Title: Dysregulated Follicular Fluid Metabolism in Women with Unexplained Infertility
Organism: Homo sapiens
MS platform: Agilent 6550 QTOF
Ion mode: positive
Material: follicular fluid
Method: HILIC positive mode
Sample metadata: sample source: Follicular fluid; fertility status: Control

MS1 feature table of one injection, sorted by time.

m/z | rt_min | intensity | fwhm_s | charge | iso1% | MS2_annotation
369.349 | 0.95 | 1.1e5 | 18 | - | - | C27H45+
368.422 | 0.95 | 7.3e4 | 14 | 1 | 30 |
332.328 | 0.95 | 6.0e4 | 9 | - | - |
326.375 | 0.95 | 1.7e4 | 14 | - | - |
663.449 | 0.99 | 2.2e6 | 11 | 1 | 45 |
494.563 | 0.99 | 1.1e6 | 11 | - | - |
522.594 | 0.99 | 9.1e5 | 11 | 1 | 38 |
874.780 | 0.99 | 7.0e5 | 14 | 1 | 57 |
637.301 | 0.99 | 6.8e5 | 8 | 1 | 34 |
898.779 | 0.99 | 3.1e5 | 11 | 1 | 55 | C57H100O6 [M+NH4]+
896.764 | 0.99 | 2.5e5 | 11 | - | - |
900.794 | 0.99 | 2.2e5 | 11 | 1 | 50 |
304.298 | 0.99 | 1.7e5 | 11 | - | - | C21H38N+
607.386 | 0.99 | 1.5e5 | 11 | 1 | 38 |
536.573 | 0.99 | 1.2e5 | 8 | 1 | 38 |
848.763 | 0.99 | 1.2e5 | 11 | 1 | 48 |
575.498 | 0.99 | 8.3e4 | 11 | 1 | 35 |
601.514 | 0.99 | 6.9e4 | 13 | 1 | 40 |
430.240 | 0.99 | 6.2e4 | 8 | - | - |
463.444 | 0.99 | 6.1e4 | 8 | - | - |
149.022 | 0.99 | 5.3e4 | 14 | - | - |
680.474 | 0.99 | 4.8e4 | 11 | 1 | 47 |
847.751 | 0.99 | 4.4e4 | 8 | - | - |
599.498 | 0.99 | 4.0e4 | 8 | 1 | 42 |
533.523 | 0.99 | 3.4e4 | 11 | 1 | 36 |
407.381 | 0.99 | 3.1e4 | 11 | - | - |
551.324 | 0.99 | 3.0e4 | 8 | - | - |
430.374 | 0.99 | 2.8e4 | 8 | - | - |
926.806 | 0.99 | 2.7e4 | 11 | 1 | 46 |
504.509 | 0.99 | 2.6e4 | 8 | - | - |
550.587 | 0.99 | 2.5e4 | 8 | - | - |
581.238 | 0.99 | 1.9e4 | 8 | - | - |
881.744 | 0.99 | 1.9e4 | 13 | 1 | 51 |
820.731 | 0.99 | 1.5e4 | 11 | - | - |
495.261 | 0.99 | 1.4e4 | 11 | - | - |
550.620 | 0.99 | 1.3e4 | 11 | - | - |
532.540 | 0.99 | 1.3e4 | 11 | - | - |
573.482 | 0.99 | 1.3e4 | 8 | - | - |
383.327 | 0.99 | 1.3e4 | 8 | - | - |
855.734 | 0.99 | 1.2e4 | 8 | 1 | 63 |
822.745 | 0.99 | 1.1e4 | 11 | 1 | 47 |
549.482 | 0.99 | 1.1e4 | 13 | - | - |
853.718 | 0.99 | 9.1e3 | 8 | - | - |
860.762 | 0.99 | 8.1e3 | 8 | - | - |
597.483 | 0.99 | 7.8e3 | 13 | - | - |
952.821 | 0.99 | 7.5e3 | 13 | - | - |
751.506 | 1.04 | 1.4e5 | 13 | 1 | 64 |
260.235 | 1.04 | 7.1e4 | 8 | - | - |
577.514 | 1.04 | 7.0e4 | 16 | - | - |
841.780 | 1.04 | 5.1e4 | 11 | - | - |
410.217 | 1.04 | 3.6e4 | 8 | 1 | 23 |
708.484 | 1.04 | 3.1e4 | 13 | 1 | 39 |
440.406 | 1.04 | 2.7e4 | 8 | - | - |
614.443 | 1.04 | 2.6e4 | 11 | 1 | 35 |
658.470 | 1.04 | 2.0e4 | 11 | - | - |
634.445 | 1.04 | 1.7e4 | 11 | - | - |
227.199 | 1.04 | 1.5e4 | 11 | - | - |
678.471 | 1.04 | 1.5e4 | 11 | - | - |
556.437 | 1.04 | 1.5e4 | 13 | - | - |
397.306 | 1.04 | 1.4e4 | 11 | - | - |
512.411 | 1.04 | 1.4e4 | 13 | - | - |
796.534 | 1.04 | 1.3e4 | 14 | - | - |
600.462 | 1.04 | 1.3e4 | 17 | - | - |
325.225 | 1.04 | 1.3e4 | 11 | - | - |
194.116 | 1.04 | 1.2e4 | 11 | - | - |
551.498 | 1.04 | 1.1e4 | 19 | - | - |
644.488 | 1.04 | 1.1e4 | 11 | - | - |
468.385 | 1.04 | 1.0e4 | 11 | - | - |
424.360 | 1.04 | 8.2e3 | 14 | - | - |
376.259 | 1.08 | 1.2e7 | 11 | 1 | 36 | C21H34N3O3+
609.277 | 1.08 | 6.6e6 | 11 | 1 | 37 | Reserpine, C33H40N2O9 [M+H]+
393.283 | 1.08 | 1.8e6 | 11 | 1 | 23 | C21H37N4O3+
398.239 | 1.08 | 5.8e5 | 11 | 1 | 20 |
984.527 | 1.08 | 5.2e5 | 8 | 1 | 61 |
434.310 | 1.08 | 4.1e5 | 11 | 1 | 24 |
315.230 | 1.08 | 1.8e5 | 11 | - | - |
238.097 | 1.08 | 1.5e5 | 8 | - | - | C13H16ClNO [M+H]+
869.812 | 1.08 | 1.4e5 | 11 | 1 | 61 |
191.178 | 1.08 | 1.2e5 | 11 | - | - | C14H23+
897.842 | 1.08 | 1.2e5 | 11 | - | - |
292.199 | 1.08 | 9.0e4 | 11 | - | - |
135.115 | 1.08 | 8.3e4 | 11 | - | - |
599.385 | 1.08 | 5.5e4 | 17 | - | - |
414.212 | 1.08 | 5.4e4 | 11 | - | - |
240.094 | 1.08 | 5.1e4 | 8 | - | - |
341.266 | 1.08 | 4.4e4 | 8 | - | - |
151.095 | 1.08 | 4.1e4 | 8 | - | - |
620.431 | 1.08 | 3.9e4 | 13 | 1 | 36 |
286.141 | 1.08 | 3.8e4 | 8 | - | - |
576.405 | 1.08 | 3.6e4 | 13 | 1 | 30 |
209.188 | 1.08 | 3.3e4 | 8 | - | - |
579.265 | 1.08 | 2.7e4 | 8 | - | - |
532.379 | 1.08 | 2.5e4 | 17 | - | - |
128.061 | 1.08 | 1.7e4 | 11 | - | - |
121.100 | 1.08 | 1.7e4 | 8 | - | - |
449.344 | 1.08 | 1.6e4 | 11 | - | - |
149.131 | 1.08 | 1.5e4 | 8 | - | - |
297.239 | 1.08 | 1.3e4 | 8 | - | - |
488.352 | 1.08 | 1.2e4 | 13 | - | - |
133.099 | 1.08 | 8.2e3 | 11 | - | - |
415.209 | 1.13 | 1.0e6 | 13 | 1 | 26 |
119.084 | 1.13 | 2.5e5 | 10 | - | - |
316.211 | 1.13 | 2.2e5 | 13 | - | - |
557.438 | 1.13 | 1.2e5 | 10 | - | - |
432.235 | 1.13 | 9.0e4 | 16 | - | - |
105.069 | 1.13 | 8.6e4 | 10 | - | - |
473.261 | 1.13 | 8.4e4 | 21 | - | - |
274.272 | 1.13 | 7.2e4 | 8 | - | - |
115.053 | 1.13 | 3.4e4 | 13 | - | - |
878.801 | 1.13 | 3.3e4 | 19 | 1 | 24 |
331.224 | 1.13 | 3.0e4 | 10 | - | - |
272.292 | 1.13 | 1.8e4 | 16 | - | - |
904.818 | 1.13 | 1.6e4 | 16 | - | - |
625.270 | 1.13 | 1.5e4 | 10 | - | - |
270.313 | 1.13 | 1.3e4 | 8 | - | - |
133.084 | 1.13 | 8.6e3 | 10 | - | - |
782.564 | 1.21 | 2.6e6 | 16 | 1 | 46 |
810.595 | 1.21 | 1.5e6 | 16 | 1 | 48 |
808.579 | 1.21 | 7.4e5 | 16 | 1 | 43 |
768.583 | 1.21 | 1.2e5 | 16 | 1 | 42 |
796.608 | 1.21 | 8.1e4 | 24 | 1 | 37 |
766.568 | 1.21 | 5.7e4 | 16 | 1 | 46 | PC O-36:5, C44H80NO7P [M+H]+
758.565 | 1.27 | 4.4e6 | 16 | 1 | 45 | PC 34:2, C42H80NO8P [M+H]+
786.595 | 1.27 | 2.3e6 | 16 | 1 | 43 | PC 36:2, C44H84NO8P [M+H]+
760.579 | 1.27 | 2.0e6 | 16 | 1 | 37 | PC 34:1, C42H82NO8P [M+H]+
784.579 | 1.27 | 1.7e6 | 16 | 1 | 43 |
812.610 | 1.27 | 6.3e5 | 16 | 1 | 42 |
734.564 | 1.27 | 1.6e5 | 16 | 1 | 36 |
780.547 | 1.27 | 1.4e5 | 16 | 1 | 45 | C42H80NNaO8P+
756.548 | 1.27 | 8.5e4 | 16 | 1 | 42 |
772.586 | 1.27 | 6.4e4 | 16 | 1 | 41 |
732.547 | 1.27 | 4.9e4 | 16 | 1 | 39 |
770.596 | 1.27 | 4.6e4 | 16 | - | - |
744.581 | 1.27 | 4.5e4 | 16 | 1 | 37 |
742.568 | 1.27 | 4.3e4 | 16 | 1 | 43 | C42H80NO7P [M+H]+
746.596 | 1.27 | 3.2e4 | 16 | 1 | 36 |
840.636 | 1.27 | 1.5e4 | 27 | 1 | 45 |
730.531 | 1.27 | 1.4e4 | 13 | - | - | PC 32:2, C40H76NO8P [M+H]+
824.638 | 1.27 | 1.2e4 | 19 | 1 | 46 |
804.545 | 1.35 | 4.5e4 | 16 | 1 | 46 |
828.544 | 1.35 | 1.5e4 | 19 | 1 | 51 |
852.671 | 1.35 | 1.1e4 | 21 | 1 | 49 |
796.522 | 1.35 | 1.1e4 | 13 | 1 | 54 |
880.706 | 1.35 | 1.1e4 | 21 | - | - |
720.581 | 1.35 | 9.3e3 | 17 | 1 | 35 |
876.794 | 1.39 | 1.9e5 | 37 | 1 | 51 |
577.514 | 1.39 | 7.0e4 | 16 | 1 | 35 |
453.340 | 1.39 | 6.4e4 | 16 | - | - | C24H45N4O4+
902.808 | 1.39 | 5.9e4 | 37 | 1 | 53 |
340.256 | 1.39 | 5.5e4 | 20 | 1 | 22 |
603.528 | 1.39 | 4.1e4 | 20 | 1 | 37 |
850.777 | 1.39 | 3.3e4 | 37 | 1 | 50 |
551.497 | 1.39 | 1.1e4 | 20 | 1 | 35 |
227.173 | 1.39 | 8.8e3 | 19 | - | - |
809.642 | 1.44 | 4.5e4 | 17 | - | - |
833.642 | 1.44 | 2.1e4 | 40 | - | - |
566.422 | 1.44 | 1.9e4 | 18 | 1 | 30 |
813.678 | 1.49 | 1.5e6 | 35 | 1 | 47 | SM 42:2;O2, C47H93N2O6P [M+H]+
811.663 | 1.49 | 1.1e6 | 23 | 1 | 50 | SM 42:3;O2, C47H91N2O6P [M+H]+
785.647 | 1.49 | 5.9e5 | 29 | - | - | SM 40:2;O2, C45H89N2O6P [M+H]+
184.072 | 1.49 | 2.8e5 | 24 | 1 | 5 | C5H15NO4P+
787.659 | 1.49 | 2.6e5 | 35 | 1 | 38 |
759.628 | 1.49 | 2.5e5 | 33 | - | - |
729.585 | 1.49 | 2.2e5 | 21 | 1 | 42 | SM 36:2;O2, C41H81N2O6P [M+H]+
757.616 | 1.49 | 1.6e5 | 21 | - | - |
799.662 | 1.49 | 1.1e5 | 29 | 1 | 48 | SM 41:2;O2, C46H91N2O6P [M+H]+
426.354 | 1.49 | 3.1e4 | 21 | 1 | 29 |
752.552 | 1.49 | 2.8e4 | 27 | - | - |
827.691 | 1.49 | 2.7e4 | 38 | 1 | 53 |
750.535 | 1.49 | 2.5e4 | 17 | - | - |
773.642 | 1.49 | 2.3e4 | 35 | 1 | 47 |
727.563 | 1.49 | 2.1e4 | 23 | 1 | 43 |
781.611 | 1.49 | 1.6e4 | 27 | - | - |
764.516 | 1.49 | 1.5e4 | 23 | 1 | 47 |
745.608 | 1.49 | 1.5e4 | 29 | - | - |
748.521 | 1.49 | 1.5e4 | 17 | 1 | 45 |
189.100 | 1.49 | 1.4e4 | 18 | - | - |
753.569 | 1.49 | 1.3e4 | 35 | 1 | 67 |
751.548 | 1.49 | 1.1e4 | 21 | - | - |
568.451 | 1.49 | 1.1e4 | 12 | - | - |
755.594 | 1.49 | 9.4e3 | 23 | - | - |
703.570 | 1.53 | 2.5e6 | 32 | 1 | 40 |
701.554 | 1.53 | 4.3e5 | 29 | 1 | 40 | SM 34:2;O2, C39H77N2O6P [M+H]+
731.600 | 1.53 | 3.1e5 | 29 | 1 | 40 |
675.538 | 1.53 | 1.5e5 | 33 | 1 | 35 | SM 32:1;O2, C37H75N2O6P [M+H]+
689.553 | 1.53 | 8.2e4 | 29 | 1 | 37 |
717.583 | 1.53 | 3.2e4 | 32 | 1 | 45 | SM 35:1;O2, C40H81N2O6P [M+H]+
246.204 | 1.53 | 2.8e4 | 20 | 1 | 15 |
424.339 | 1.53 | 1.8e4 | 23 | 1 | 24 |
724.524 | 1.53 | 1.7e4 | 29 | - | - |
400.338 | 1.53 | 1.6e4 | 27 | 1 | 28 |
673.521 | 1.53 | 1.4e4 | 35 | 1 | 39 |
540.421 | 1.53 | 1.3e4 | 12 | - | - |
740.515 | 1.53 | 1.0e4 | 33 | - | - |
398.323 | 1.53 | 9.2e3 | 29 | - | - |
293.241 | 1.60 | 7.2e4 | 40 | 1 | 16 |
725.550 | 1.60 | 6.2e4 | 38 | 1 | 45 |
900.792 | 1.60 | 5.0e4 | 39 | - | - |
872.762 | 1.60 | 4.4e4 | 37 | - | - |
835.656 | 1.60 | 3.3e4 | 35 | - | - |
898.777 | 1.60 | 3.2e4 | 37 | 1 | 58 |
896.760 | 1.60 | 1.2e4 | 37 | 1 | 66 |
160.131 | 1.60 | 1.1e4 | 44 | - | - |
723.533 | 1.60 | 9.6e3 | 38 | - | - |
102.127 | 1.60 | 8.5e3 | 40 | - | - |
202.179 | 1.64 | 6.8e5 | 21 | 1 | 10 |
274.271 | 1.64 | 1.5e4 | 44 | - | - |
102.090 | 1.64 | 1.3e4 | 21 | - | - |
441.328 | 1.64 | 1.2e4 | 26 | 1 | 35 |
924.791 | 1.64 | 8.3e3 | 37 | - | - |
741.522 | 1.68 | 1.6e4 | 33 | 1 | 64 |
663.448 | 1.74 | 5.6e4 | 47 | 1 | 49 |
370.291 | 1.74 | 2.0e4 | 32 | 1 | 21 |
197.138 | 1.74 | 8.8e3 | 47 | - | - |
369.348 | 1.78 | 3.6e4 | 27 | 1 | 27 |
126.101 | 1.78 | 1.7e4 | 44 | - | - |
531.402 | 1.78 | 1.2e4 | 38 | 1 | 40 |
565.561 | 1.84 | 2.2e4 | 41 | 1 | 39 |
338.338 | 1.84 | 1.4e4 | 38 | 1 | 26 |
242.282 | 1.84 | 1.1e4 | 196 | - | - |
368.276 | 1.84 | 1.0e4 | 33 | 1 | 27 |
104.106 | 1.88 | 1.4e5 | 21 | 1 | 6 |
537.530 | 1.88 | 2.6e4 | 41 | 1 | 36 |
578.412 | 1.88 | 1.6e4 | 31 | 1 | 31 |
592.463 | 1.88 | 1.1e4 | 36 | 1 | 36 |
211.153 | 1.88 | 1.1e4 | 47 | - | - |
235.058 | 1.88 | 1.1e4 | 33 | - | - |
342.260 | 1.88 | 8.0e3 | 29 | - | - |
279.134 | 1.88 | 7.6e3 | 47 | - | - |
350.171 | 1.88 | 7.4e3 | 44 | - | - |
568.334 | 1.98 | 5.2e4 | 91 | 1 | 31 |
550.381 | 1.98 | 3.3e4 | 81 | 1 | 32 | LPC 20:1, C28H56NO7P [M+H]+
480.340 | 1.98 | 2.0e4 | 65 | 1 | 25 |
570.348 | 1.98 | 1.7e4 | 84 | 1 | 30 |
832.577 | 2.08 | 6.7e4 | 22 | 1 | 46 |
878.691 | 2.08 | 4.2e4 | 27 | 1 | 53 | PC O-44:5, C52H96NO7P [M+H]+
850.660 | 2.08 | 3.1e4 | 27 | 1 | 53 |
830.559 | 2.08 | 2.1e4 | 27 | 1 | 49 |
818.598 | 2.08 | 1.6e4 | 25 | 1 | 43 |
876.675 | 2.08 | 1.4e4 | 25 | 1 | 58 |
506.355 | 2.08 | 1.2e4 | 81 | 1 | 30 |
848.643 | 2.08 | 1.2e4 | 25 | 1 | 55 |
864.637 | 2.08 | 1.1e4 | 27 | 1 | 51 |
810.595 | 2.13 | 1.3e6 | 32 | 1 | 48 | PC 38:4, C46H84NO8P [M+H]+
806.564 | 2.13 | 8.2e5 | 29 | 1 | 51 | C46H80NO8P [M+H]+
808.579 | 2.13 | 5.8e5 | 32 | 1 | 43 |
834.595 | 2.13 | 3.2e5 | 25 | 1 | 50 | C48H85NO8P+
836.608 | 2.13 | 1.7e5 | 25 | 1 | 41 |
794.599 | 2.13 | 1.3e5 | 25 | 1 | 44 | PC O-38:5, C46H84NO7P [M+H]+
796.608 | 2.13 | 7.5e4 | 32 | 1 | 37 |
766.567 | 2.13 | 5.1e4 | 25 | 1 | 45 | PC O-36:5, C44H80NO7P [M+H]+
804.544 | 2.13 | 3.6e4 | 37 | 1 | 47 |
792.582 | 2.13 | 3.5e4 | 25 | 1 | 43 | PC O-38:6, C46H82NO7P [M+H]+
820.606 | 2.13 | 2.4e4 | 25 | 1 | 44 |
822.627 | 2.13 | 2.4e4 | 25 | 1 | 47 |
824.639 | 2.13 | 1.4e4 | 29 | 1 | 46 |
828.543 | 2.13 | 1.4e4 | 27 | 1 | 47 |
782.564 | 2.16 | 1.8e6 | 35 | 1 | 46 |
768.583 | 2.16 | 9.3e4 | 35 | 1 | 41 | PC O-36:4, C44H82NO7P [M+H]+
770.595 | 2.24 | 3.4e4 | 44 | 1 | 36 |
784.579 | 2.30 | 1.1e6 | 38 | 1 | 44 |
780.546 | 2.30 | 9.3e4 | 57 | 1 | 43 | C42H80NNaO8P+
742.567 | 2.30 | 2.9e4 | 42 | 1 | 42 | PC O-34:3, C42H80NO7P [M+H]+
786.595 | 2.33 | 1.6e6 | 45 | 1 | 44 |
756.547 | 2.33 | 5.5e4 | 36 | 1 | 43 | PC 34:3, C42H78NO8P [M+H]+
772.585 | 2.33 | 4.3e4 | 38 | 1 | 44 |
744.579 | 2.33 | 3.0e4 | 44 | 1 | 38 |
774.594 | 2.33 | 1.7e4 | 49 | 1 | 40 |
758.564 | 2.40 | 2.9e6 | 36 | 1 | 44 | PC 34:2, C42H80NO8P [M+H]+
760.579 | 2.40 | 1.4e6 | 39 | 1 | 37 | PC 34:1, C42H82NO8P [M+H]+
746.594 | 2.40 | 2.4e4 | 48 | 1 | 40 |
734.563 | 2.46 | 1.2e5 | 31 | 1 | 38 |
732.547 | 2.46 | 3.2e4 | 33 | 1 | 39 |
796.522 | 2.46 | 9.8e3 | 57 | - | - |
730.531 | 2.46 | 9.2e3 | 36 | 1 | 45 |
121.038 | 2.46 | 8.2e3 | 34 | - | - |
706.531 | 2.50 | 9.3e3 | 25 | 1 | 41 |
720.579 | 2.50 | 8.3e3 | 48 | 1 | 56 |
991.664 | 2.66 | 8.9e4 | 38 | 1 | 49 |
423.166 | 2.77 | 8.0e3 | 9 | - | - |
114.065 | 2.81 | 7.6e4 | 25 | 1 | 5 |
524.367 | 2.89 | 1.1e6 | 105 | 1 | 26 | LPC 18:0, C26H54NO7P [M+H]+
522.352 | 2.89 | 5.2e5 | 99 | 1 | 26 | LPC 18:1, C26H52NO7P [M+H]+
496.337 | 2.93 | 5.5e6 | 77 | 1 | 26 | LPC 16:0, C24H50NO7P [M+H]+
520.336 | 2.93 | 6.3e5 | 76 | 1 | 27 | LPC 18:2, C26H50NO7P [M+H]+
546.349 | 2.93 | 1.1e5 | 107 | 1 | 25 | C26H54NNaO7P+
494.320 | 2.93 | 7.4e4 | 69 | 1 | 26 |
510.351 | 2.93 | 5.5e4 | 89 | 1 | 28 |
478.325 | 2.93 | 4.6e4 | 57 | 1 | 26 |
482.355 | 2.93 | 3.8e4 | 71 | 1 | 29 |
534.291 | 2.93 | 3.5e4 | 67 | - | - |
542.317 | 2.93 | 3.0e4 | 77 | 1 | 28 |
508.371 | 2.93 | 2.4e4 | 77 | 1 | 29 |
459.244 | 2.93 | 1.0e4 | 70 | - | - |
518.318 | 2.97 | 2.5e5 | 67 | 1 | 22 | C24H50NNaO7P+
468.304 | 2.97 | 4.7e4 | 74 | - | - | LPC 14:0, C22H46NO7P [M+H]+
482.320 | 2.97 | 3.1e4 | 71 | 1 | 26 |
776.572 | 2.97 | 1.2e4 | 29 | 1 | 44 |
585.369 | 3.04 | 1.2e4 | 31 | 1 | 36 |
426.354 | 3.19 | 3.9e4 | 26 | 1 | 27 |
424.339 | 3.25 | 2.6e4 | 26 | 1 | 27 |
531.402 | 3.25 | 1.6e4 | 92 | - | - |
576.275 | 3.25 | 8.8e3 | 64 | 1 | 30 |
369.349 | 3.29 | 1.6e5 | 26 | 1 | 27 | C27H45+
663.448 | 3.29 | 7.0e4 | 95 | 1 | 48 |
671.567 | 3.29 | 3.8e4 | 24 | 1 | 45 |
537.530 | 3.29 | 3.4e4 | 95 | 1 | 34 |
400.338 | 3.29 | 2.8e4 | 26 | 1 | 26 |
565.561 | 3.29 | 2.7e4 | 95 | 1 | 39 |
666.612 | 3.29 | 2.6e4 | 29 | 1 | 49 |
398.322 | 3.29 | 1.6e4 | 26 | 1 | 30 |
695.567 | 3.29 | 1.1e4 | 21 | 1 | 55 |
393.282 | 3.34 | 3.2e4 | 35 | 1 | 37 |
370.292 | 3.44 | 4.8e4 | 26 | 1 | 21 |
293.241 | 3.52 | 5.7e4 | 98 | - | - |
690.394 | 3.52 | 2.2e4 | 76 | 1 | 34 |
140.117 | 3.52 | 1.5e4 | 86 | - | - |
160.131 | 3.52 | 1.0e4 | 98 | - | - |
372.307 | 3.52 | 9.6e3 | 29 | - | - |
368.276 | 3.57 | 2.7e4 | 26 | 1 | 26 |
197.138 | 3.57 | 2.0e4 | 86 | - | - |
142.096 | 3.57 | 1.3e4 | 73 | - | - |
102.127 | 3.61 | 8.5e3 | 86 | - | - |
338.338 | 3.68 | 1.9e4 | 86 | 1 | 27 |
159.045 | 3.68 | 1.2e4 | 59 | - | - |
126.101 | 3.73 | 3.7e4 | 78 | - | - |
342.261 | 3.73 | 2.5e4 | 29 | 1 | 21 |
344.276 | 3.73 | 1.7e4 | 29 | 1 | 19 |
249.074 | 3.73 | 1.5e4 | 64 | - | - |
154.096 | 3.73 | 1.3e4 | 83 | - | - |
204.067 | 3.73 | 1.1e4 | 67 | - | - |
721.499 | 3.73 | 1.0e4 | 64 | - | - |
113.106 | 3.73 | 7.8e3 | 98 | - | - |
235.059 | 3.77 | 9.1e4 | 55 | 1 | 10 |
213.132 | 3.77 | 1.3e4 | 86 | - | - |
156.111 | 3.77 | 1.2e4 | 80 | - | - |
227.148 | 3.77 | 1.1e4 | 86 | - | - |
118.085 | 3.77 | 1.0e4 | 67 | - | - |
473.260 | 3.77 | 9.8e3 | 64 | 1 | 38 |
415.208 | 3.84 | 3.9e4 | 86 | - | - |
275.103 | 3.84 | 1.6e4 | 73 | - | - |
119.084 | 3.84 | 1.1e4 | 86 | - | - |
294.244 | 3.84 | 9.0e3 | 101 | - | - |
297.145 | 3.84 | 8.6e3 | 72 | - | - |
609.276 | 3.89 | 1.9e5 | 91 | 1 | 32 | C33H41N2O9+
211.153 | 3.89 | 2.2e4 | 97 | - | - |
316.245 | 3.93 | 3.2e4 | 25 | 1 | 20 |
416.210 | 3.93 | 2.1e4 | 90 | 1 | 24 |
314.231 | 3.99 | 2.5e4 | 19 | - | - |
274.271 | 3.99 | 1.7e4 | 100 | 1 | 19 |
250.985 | 3.99 | 1.5e4 | 83 | - | - |
315.232 | 3.99 | 9.7e3 | 40 | - | - |
328.157 | 3.99 | 7.8e3 | 75 | - | - |
790.673 | 4.04 | 9.2e3 | 40 | - | - |
706.584 | 4.11 | 7.2e4 | 33 | 1 | 18 |
734.612 | 4.11 | 9.6e3 | 38 | 1 | 23 |
839.689 | 4.11 | 8.4e3 | 31 | 1 | 51 |
835.659 | 4.15 | 1.1e5 | 31 | 1 | 45 | C47H93N2NaO6P+
833.643 | 4.15 | 5.7e4 | 21 | 1 | 51 | C47H91N2NaO6P+
807.627 | 4.15 | 3.2e4 | 28 | 1 | 53 |
841.706 | 4.15 | 7.6e3 | 47 | 1 | 46 |
813.679 | 4.19 | 3.6e6 | 24 | 1 | 48 |
811.663 | 4.19 | 1.9e6 | 22 | 1 | 51 | SM 42:3;O2, C47H91N2O6P [M+H]+
827.693 | 4.19 | 8.6e4 | 24 | 1 | 48 |
809.645 | 4.19 | 5.4e4 | 25 | 1 | 64 |
797.643 | 4.19 | 1.4e4 | 24 | 1 | 53 |
288.214 | 4.19 | 9.1e3 | 25 | - | - |
785.648 | 4.24 | 1.0e6 | 21 | 1 | 49 | SM 40:2;O2, C45H89N2O6P [M+H]+
787.662 | 4.24 | 5.3e5 | 30 | 1 | 43 |
799.663 | 4.24 | 2.5e5 | 24 | 1 | 47 | SM 41:2;O2, C46H91N2O6P [M+H]+
783.631 | 4.24 | 1.5e5 | 21 | 1 | 52 | SM 40:3;O2, C45H87N2O6P [M+H]+
801.676 | 4.24 | 1.1e5 | 27 | 1 | 37 |
851.632 | 4.24 | 5.2e4 | 24 | 1 | 45 |
849.617 | 4.24 | 2.3e4 | 21 | 1 | 48 |
771.629 | 4.24 | 2.2e4 | 21 | 1 | 46 | SM 39:2;O2, C44H87N2O6P [M+H]+
781.613 | 4.24 | 2.1e4 | 24 | - | - |
823.602 | 4.24 | 1.4e4 | 20 | 1 | 50 |
779.595 | 4.24 | 7.4e3 | 25 | - | - |
759.631 | 4.28 | 3.4e5 | 22 | 1 | 47 |
757.616 | 4.28 | 2.3e5 | 20 | 1 | 58 | SM 38:2;O2, C43H85N2O6P [M+H]+
773.646 | 4.28 | 4.9e4 | 24 | 1 | 42 | SM 39:1;O2, C44H89N2O6P [M+H]+
745.614 | 4.28 | 2.0e4 | 20 | 1 | 48 |
755.596 | 4.28 | 1.0e4 | 22 | 1 | 50 |
825.615 | 4.28 | 8.7e3 | 26 | 1 | 48 |
743.596 | 4.28 | 7.4e3 | 22 | - | - |
731.601 | 4.35 | 4.3e5 | 17 | 1 | 41 | SM 36:1;O2, C41H83N2O6P [M+H]+
729.585 | 4.35 | 2.4e5 | 20 | 1 | 42 |
715.567 | 4.35 | 7.9e3 | 17 | 1 | 46 |
703.570 | 4.39 | 3.5e6 | 17 | 1 | 40 |
184.072 | 4.39 | 6.4e5 | 33 | 1 | 5 | C5H15NO4P+
701.555 | 4.39 | 5.4e5 | 17 | 1 | 43 | SM 34:2;O2, C39H77N2O6P [M+H]+
689.554 | 4.39 | 1.2e5 | 15 | 1 | 37 |
741.524 | 4.39 | 8.1e4 | 15 | 1 | 39 |
725.550 | 4.39 | 7.7e4 | 17 | 1 | 43 |
717.584 | 4.39 | 4.6e4 | 20 | 1 | 42 | SM 35:1;O2, C40H81N2O6P [M+H]+
752.552 | 4.39 | 4.1e4 | 15 | - | - |
750.535 | 4.39 | 2.7e4 | 15 | 1 | 45 |
748.520 | 4.39 | 1.6e4 | 15 | 1 | 50 |
124.998 | 4.39 | 1.3e4 | 36 | - | - |
776.552 | 4.39 | 1.3e4 | 14 | 1 | 48 |
